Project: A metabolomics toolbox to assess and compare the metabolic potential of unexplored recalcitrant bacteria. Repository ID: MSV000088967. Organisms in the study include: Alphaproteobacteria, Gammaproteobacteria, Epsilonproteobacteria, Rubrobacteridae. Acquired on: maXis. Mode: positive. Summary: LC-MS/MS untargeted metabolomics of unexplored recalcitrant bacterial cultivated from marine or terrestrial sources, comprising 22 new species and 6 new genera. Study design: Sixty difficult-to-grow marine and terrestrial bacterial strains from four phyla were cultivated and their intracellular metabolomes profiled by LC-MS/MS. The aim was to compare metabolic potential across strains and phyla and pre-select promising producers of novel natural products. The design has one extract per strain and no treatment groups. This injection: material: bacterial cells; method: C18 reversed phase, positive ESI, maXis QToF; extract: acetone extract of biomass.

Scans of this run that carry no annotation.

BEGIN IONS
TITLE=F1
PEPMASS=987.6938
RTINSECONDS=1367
987.691 999
END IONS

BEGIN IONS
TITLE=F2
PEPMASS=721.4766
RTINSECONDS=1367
226.951 23
654.428 18
721.476 999
END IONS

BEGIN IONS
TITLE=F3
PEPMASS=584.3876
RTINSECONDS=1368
226.951 16
242.925 16
584.388 999
END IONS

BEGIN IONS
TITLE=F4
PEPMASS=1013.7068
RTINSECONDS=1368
90.976 21
226.951 19
1013.707 999
END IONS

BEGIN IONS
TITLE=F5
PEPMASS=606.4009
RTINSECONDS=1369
85.998 12
90.977 19
129.987 24
226.951 31
265.961 66
606.401 999
END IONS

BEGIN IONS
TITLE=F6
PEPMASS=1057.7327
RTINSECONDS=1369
467.318 35
1057.734 999
END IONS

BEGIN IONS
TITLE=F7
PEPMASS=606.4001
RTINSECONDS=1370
85.997 9
90.977 16
129.987 19
226.951 33
265.962 54
606.401 999
END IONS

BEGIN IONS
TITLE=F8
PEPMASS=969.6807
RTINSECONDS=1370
969.680 999
END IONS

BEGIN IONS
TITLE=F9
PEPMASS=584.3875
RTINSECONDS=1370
226.951 15
242.925 12
584.387 999
END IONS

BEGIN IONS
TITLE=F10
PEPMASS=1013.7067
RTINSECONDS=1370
90.976 26
129.988 24
226.951 31
469.922 21
1013.707 999
END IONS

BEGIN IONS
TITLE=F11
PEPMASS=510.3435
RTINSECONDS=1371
129.988 9
265.962 12
510.344 999
END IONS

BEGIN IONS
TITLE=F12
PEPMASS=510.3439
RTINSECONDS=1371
304.972 8
508.330 10
510.343 999
END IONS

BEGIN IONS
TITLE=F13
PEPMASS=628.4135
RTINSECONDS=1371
227.199 14
307.262 11
628.414 999
END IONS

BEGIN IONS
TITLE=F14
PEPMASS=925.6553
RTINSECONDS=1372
90.977 11
226.951 12
749.574 15
750.578 10
925.656 999
END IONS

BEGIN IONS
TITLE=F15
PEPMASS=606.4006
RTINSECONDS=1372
90.976 31
129.987 29
226.951 55
265.963 90
606.401 999
END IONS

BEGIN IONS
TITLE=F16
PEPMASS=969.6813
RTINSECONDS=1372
969.680 999
END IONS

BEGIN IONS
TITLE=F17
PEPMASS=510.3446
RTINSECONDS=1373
265.963 9
304.973 7
510.344 999
END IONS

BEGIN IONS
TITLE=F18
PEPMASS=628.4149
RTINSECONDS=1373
227.199 15
628.414 999
END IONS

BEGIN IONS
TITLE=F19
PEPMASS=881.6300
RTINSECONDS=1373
226.951 23
467.319 14
749.575 51
881.630 999
END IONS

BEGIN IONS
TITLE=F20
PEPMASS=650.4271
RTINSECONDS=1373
227.201 17
650.427 999
END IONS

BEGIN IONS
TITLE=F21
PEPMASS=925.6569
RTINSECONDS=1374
226.950 27
749.577 32
925.656 999
END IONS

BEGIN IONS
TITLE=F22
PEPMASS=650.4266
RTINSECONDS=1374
226.951 12
227.200 22
242.925 12
650.426 999
END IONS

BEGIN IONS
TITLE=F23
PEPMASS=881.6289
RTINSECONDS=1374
226.950 17
749.574 54
881.630 999
END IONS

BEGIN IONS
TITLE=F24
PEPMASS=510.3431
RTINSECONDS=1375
129.987 12
510.344 999
END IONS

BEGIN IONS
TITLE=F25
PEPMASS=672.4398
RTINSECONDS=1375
90.976 25
129.988 29
226.952 58
227.202 20
265.962 107
401.937 20
672.440 999
END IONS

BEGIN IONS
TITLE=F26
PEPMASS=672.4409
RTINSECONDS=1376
90.976 25
129.988 19
226.952 39
227.200 26
265.962 77
307.264 18
672.440 999
END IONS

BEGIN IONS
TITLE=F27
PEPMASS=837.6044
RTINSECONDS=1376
90.977 85
158.963 29
226.951 96
362.927 83
430.913 61
702.467 35
837.604 999
END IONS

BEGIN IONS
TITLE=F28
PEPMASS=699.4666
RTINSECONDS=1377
90.977 54
226.951 69
362.925 36
430.914 20
697.521 20
699.464 999
END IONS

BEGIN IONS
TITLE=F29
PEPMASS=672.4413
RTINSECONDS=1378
129.988 16
226.952 27
265.963 38
672.441 999
END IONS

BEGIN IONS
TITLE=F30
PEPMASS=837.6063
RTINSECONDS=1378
90.977 47
226.952 88
362.926 54
430.914 65
702.470 63
837.604 999
END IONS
